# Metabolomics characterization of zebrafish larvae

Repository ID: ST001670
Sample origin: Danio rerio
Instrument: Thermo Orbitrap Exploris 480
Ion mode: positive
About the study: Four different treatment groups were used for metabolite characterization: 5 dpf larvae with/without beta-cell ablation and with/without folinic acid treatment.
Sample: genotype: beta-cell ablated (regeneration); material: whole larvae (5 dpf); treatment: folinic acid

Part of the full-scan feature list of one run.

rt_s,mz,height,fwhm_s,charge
567,390.937,1.1e6,3,1
567,679.014,1.1e6,4,1
567,456.966,1.0e6,4,-
567,516.966,9.8e5,3,1
567,546.956,9.6e5,4,1
567,538.969,9.4e5,4,-
567,582.995,8.4e5,4,1
567,694.988,8.3e5,3,1
568,186.995,3.8e7,5,1
568,104.992,2.6e7,3,-
568,172.980,2.3e6,7,1
568,120.966,2.2e6,5,-
568,128.953,1.5e6,6,-
569,90.977,1.6e6,3,-
570,98.071,7.0e6,3,1
570,124.087,2.6e6,4,-
571,104.992,2.9e7,3,1
572,90.977,1.4e6,5,-
572,679.014,1.2e6,3,-
572,434.008,9.8e5,3,1
572,456.966,9.3e5,3,1
572,538.969,9.0e5,3,1
577,120.966,7.8e5,5,-
592,124.087,1.2e6,32,-
604,98.071,3.1e6,32,-
620,98.071,2.5e6,15,-
621,357.250,1.0e6,11,1
630,124.087,1.0e6,14,-
634,118.086,8.1e5,6,-
635,369.250,8.9e5,6,1
636,203.150,2.9e6,11,1
637,177.123,1.6e6,16,1
637,156.077,1.2e6,18,-
637,133.097,1.1e6,11,1
637,147.113,8.8e6,10,1
637,155.127,4.9e6,10,-
637,130.086,1.4e6,9,1
638,189.160,2.2e6,9,1
639,118.086,1.2e6,10,-
642,95.115,1.2e6,106,-
645,175.119,1.3e7,11,1
645,118.086,1.0e6,4,-
645,189.135,9.4e5,9,1
646,185.127,1.8e6,11,-
649,77.091,9.8e5,107,-
650,118.086,1.1e6,3,-
652,118.086,1.2e6,4,-
653,199.194,1.1e6,46,-
654,188.176,9.5e6,43,1
654,200.197,6.2e6,47,-
657,118.086,1.1e6,7,-
664,206.152,2.1e6,14,2
674,81.045,7.9e5,105,-
725,118.086,1.3e6,68,-
734,118.086,1.5e6,50,1
746,181.028,1.4e6,71,-
759,140.002,9.6e5,50,1
779,165.051,2.2e6,31,1
779,140.002,7.9e5,3,-
